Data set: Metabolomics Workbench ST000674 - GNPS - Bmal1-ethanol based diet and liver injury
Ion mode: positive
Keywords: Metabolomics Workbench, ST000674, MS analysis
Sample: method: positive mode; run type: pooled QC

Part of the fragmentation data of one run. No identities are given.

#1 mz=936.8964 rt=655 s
[936.895 ... 999, 88.114 ... 153, 651.543 ... 12, 369.355 ... 8]

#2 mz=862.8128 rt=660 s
[862.821 ... 999, 589.556 ... 799, 563.540 ... 559, 565.555 ... 408, 845.797 ... 152, 577.519 ... 151, 575.504 ... 109, 591.572 ... 87, 561.526 ... 67, 603.534 ... 61, 761.586 ... 37]

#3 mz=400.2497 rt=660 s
[88.113 ... 999, 400.249 ... 338, 102.131 ... 118]

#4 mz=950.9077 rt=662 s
[950.909 ... 999, 911.806 ... 123, 88.113 ... 76, 579.538 ... 22, 369.354 ... 21, 606.546 ... 15, 605.568 ... 15, 603.539 ... 15, 911.831 ... 14, 579.519 ... 11, 102.131 ... 10, 74.101 ... 8, 59.075 ... 6]

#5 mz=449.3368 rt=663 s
[449.337 ... 999, 59.063 ... 470, 88.116 ... 83, 432.372 ... 44, 74.101 ... 24, 102.124 ... 21]

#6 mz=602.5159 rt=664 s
[602.515 ... 999, 88.114 ... 414, 416.258 ... 33, 525.207 ... 17]

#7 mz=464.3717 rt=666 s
[464.374 ... 999, 74.099 ... 942, 447.113 ... 100, 102.127 ... 76, 447.143 ... 60, 88.111 ... 55, 165.092 ... 49, 88.124 ... 41, 447.095 ... 40]

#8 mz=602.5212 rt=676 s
[602.517 ... 999, 88.114 ... 516, 417.261 ... 88, 133.088 ... 28]

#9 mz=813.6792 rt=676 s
[813.682 ... 999, 184.073 ... 243, 795.665 ... 11]

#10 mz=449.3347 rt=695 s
[449.340 ... 999, 59.063 ... 457, 88.113 ... 30, 389.260 ... 20]

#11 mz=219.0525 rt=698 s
[98.976 ... 999, 159.033 ... 266, 158.997 ... 121, 200.925 ... 75, 54.990 ... 58]

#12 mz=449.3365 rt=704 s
[449.339 ... 999, 59.063 ... 548, 389.039 ... 40, 371.941 ... 25, 88.113 ... 23]

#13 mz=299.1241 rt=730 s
[187.001 ... 999, 130.938 ... 959, 243.067 ... 256, 161.022 ... 226, 180.981 ... 202, 96.951 ... 189, 238.926 ... 134, 153.009 ... 98, 80.950 ... 80, 238.981 ... 80, 243.057 ... 69, 239.015 ... 69, 238.959 ... 65, 187.038 ... 58, 238.946 ... 51, 151.967 ... 40]

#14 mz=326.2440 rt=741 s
[88.113 ... 999, 326.246 ... 633, 265.991 ... 310, 309.227 ... 282, 265.957 ... 137, 266.990 ... 113, 223.979 ... 74, 239.143 ... 61, 291.202 ... 51, 284.197 ... 42]

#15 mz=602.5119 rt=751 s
[602.503 ... 999, 88.113 ... 333, 417.257 ... 57, 525.221 ... 57, 416.263 ... 43, 371.240 ... 24, 537.248 ... 18, 542.212 ... 16, 555.269 ... 16, 415.253 ... 14, 177.116 ... 14]

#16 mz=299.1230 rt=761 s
[187.001 ... 999, 130.938 ... 827, 299.125 ... 661, 243.062 ... 412, 96.950 ... 219, 180.979 ... 193, 238.936 ... 160, 239.026 ... 118, 161.023 ... 91, 255.022 ... 87, 57.073 ... 76, 105.030 ... 76, 222.904 ... 66, 239.045 ... 61, 238.982 ... 61, 238.895 ... 57, 221.922 ... 55, 153.020 ... 55, 80.947 ... 53, 140.960 ... 53, 280.902 ... 50, 59.063 ... 49, 88.110 ... 42]

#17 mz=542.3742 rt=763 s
[507.334 ... 999, 542.373 ... 689, 225.006 ... 395, 253.036 ... 253, 235.028 ... 155, 525.351 ... 152, 477.294 ... 111, 524.359 ... 100, 237.042 ... 87, 495.292 ... 81, 222.991 ... 59]

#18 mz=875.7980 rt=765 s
[875.788 ... 999, 602.524 ... 210, 576.508 ... 190, 578.522 ... 159, 575.504 ... 101, 601.517 ... 81, 577.521 ... 72, 788.619 ... 61, 858.770 ... 37, 760.587 ... 25, 604.526 ... 21, 840.759 ... 12, 604.550 ... 12, 574.465 ... 10, 184.071 ... 9, 263.235 ... 9, 603.524 ... 9]

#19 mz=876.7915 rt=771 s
[876.799 ... 999, 577.519 ... 529, 603.535 ... 323, 579.530 ... 39, 575.501 ... 30, 576.504 ... 24, 859.771 ... 24, 602.526 ... 22]

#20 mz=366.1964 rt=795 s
[279.095 ... 999, 88.113 ... 508, 366.200 ... 257, 201.047 ... 125, 263.017 ... 65, 331.954 ... 46]

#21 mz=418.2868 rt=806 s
[88.114 ... 999, 383.323 ... 209, 418.291 ... 144, 335.118 ... 115, 336.127 ... 96, 401.343 ... 89, 383.285 ... 82, 329.998 ... 71, 333.021 ... 67, 245.023 ... 65, 255.235 ... 62, 313.951 ... 55, 383.216 ... 51, 374.004 ... 50, 102.126 ... 47, 330.068 ... 43, 132.139 ... 42, 401.202 ... 42, 374.030 ... 40]

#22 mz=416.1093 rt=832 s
[88.113 ... 999, 416.106 ... 337, 353.973 ... 111, 399.332 ... 88, 355.877 ... 83, 355.955 ... 83, 371.965 ... 68, 107.968 ... 58, 357.831 ... 45, 311.902 ... 42]

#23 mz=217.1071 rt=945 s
[98.976 ... 999, 217.105 ... 801, 158.013 ... 595, 175.982 ... 173, 157.017 ... 166, 156.932 ... 95, 157.975 ... 85, 116.143 ... 76, 54.991 ... 66, 155.068 ... 58, 154.979 ... 45, 199.104 ... 44, 133.975 ... 42]

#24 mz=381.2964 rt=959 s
[381.299 ... 999, 320.952 ... 133, 102.129 ... 86, 88.114 ... 80, 280.100 ... 68, 260.956 ... 54, 362.994 ... 53, 364.320 ... 44, 321.120 ... 41, 321.151 ... 27, 103.131 ... 21, 195.127 ... 20, 196.128 ... 18, 320.996 ... 14, 321.006 ... 14, 321.020 ... 14, 260.987 ... 12, 195.113 ... 11, 279.100 ... 9]

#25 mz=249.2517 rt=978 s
[132.139 ... 999, 249.255 ... 271, 118.124 ... 269, 166.135 ... 241, 86.098 ... 240, 188.991 ... 83, 171.966 ... 76, 170.969 ... 58, 124.087 ... 55, 128.955 ... 54, 193.122 ... 41]

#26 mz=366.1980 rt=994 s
[279.094 ... 999, 88.114 ... 486, 366.199 ... 229, 201.046 ... 104]

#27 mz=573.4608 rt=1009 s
[573.467 ... 999, 59.063 ... 177]

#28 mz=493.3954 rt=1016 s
[102.129 ... 999, 103.132 ... 261, 420.236 ... 55, 308.107 ... 51, 364.174 ... 47]

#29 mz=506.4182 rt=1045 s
[116.144 ... 999, 506.425 ... 292, 88.113 ... 217]

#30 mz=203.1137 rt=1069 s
[82.999 ... 999, 143.055 ... 856, 101.008 ... 683, 203.113 ... 530, 161.973 ... 138, 161.096 ... 92, 143.031 ... 87, 143.017 ... 65]

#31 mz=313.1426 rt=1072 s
[149.024 ... 999, 91.057 ... 860, 205.085 ... 193]

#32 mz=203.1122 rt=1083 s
[82.999 ... 999, 101.009 ... 974, 143.056 ... 785, 203.112 ... 599, 143.018 ... 458, 83.011 ... 139, 142.931 ... 137, 128.955 ... 130, 161.065 ... 113, 111.013 ... 40]

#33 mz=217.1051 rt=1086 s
[98.976 ... 999, 217.102 ... 777, 157.019 ... 610, 173.075 ... 209, 158.017 ... 200, 54.988 ... 151, 158.009 ... 87, 175.983 ... 53, 158.003 ... 50, 156.922 ... 50, 55.060 ... 44]

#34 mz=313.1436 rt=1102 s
[149.023 ... 999, 91.056 ... 810, 313.146 ... 478, 205.084 ... 246, 239.075 ... 55, 234.901 ... 49, 121.029 ... 43, 170.120 ... 42]

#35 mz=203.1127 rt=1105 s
[82.999 ... 999, 143.055 ... 901, 101.010 ... 747, 203.113 ... 270, 143.020 ... 233, 161.067 ... 59]

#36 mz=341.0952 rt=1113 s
[341.094 ... 999, 152.060 ... 75, 219.053 ... 70, 281.076 ... 57, 192.983 ... 57, 165.068 ... 52, 229.039 ... 51, 158.901 ... 47, 296.961 ... 47, 98.973 ... 46, 247.054 ... 43, 214.956 ... 40, 280.929 ... 34, 236.978 ... 31, 228.093 ... 31, 220.931 ... 30, 218.953 ... 30, 280.966 ... 28, 161.005 ... 26, 251.049 ... 21, 159.004 ... 21, 322.931 ... 18, 314.966 ... 18, 311.120 ... 18, 296.902 ... 18, 160.989 ... 17, 158.993 ... 17, 281.021 ... 17]

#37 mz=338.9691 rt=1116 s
[338.967 ... 999, 256.966 ... 977, 158.997 ... 309, 98.976 ... 258, 219.018 ... 161, 180.976 ... 99, 214.962 ... 97, 279.076 ... 70, 218.921 ... 62, 219.051 ... 62]

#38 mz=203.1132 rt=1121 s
[101.008 ... 999, 83.000 ... 970, 143.053 ... 739, 143.014 ... 420, 111.000 ... 74, 128.949 ... 46, 101.975 ... 41]

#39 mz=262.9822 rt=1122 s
[262.982 ... 999, 143.053 ... 611, 203.114 ... 472, 143.021 ... 404, 104.992 ... 380, 203.076 ... 350, 101.010 ... 320, 82.997 ... 263, 98.974 ... 137, 101.952 ... 53, 105.014 ... 40, 99.010 ... 26]
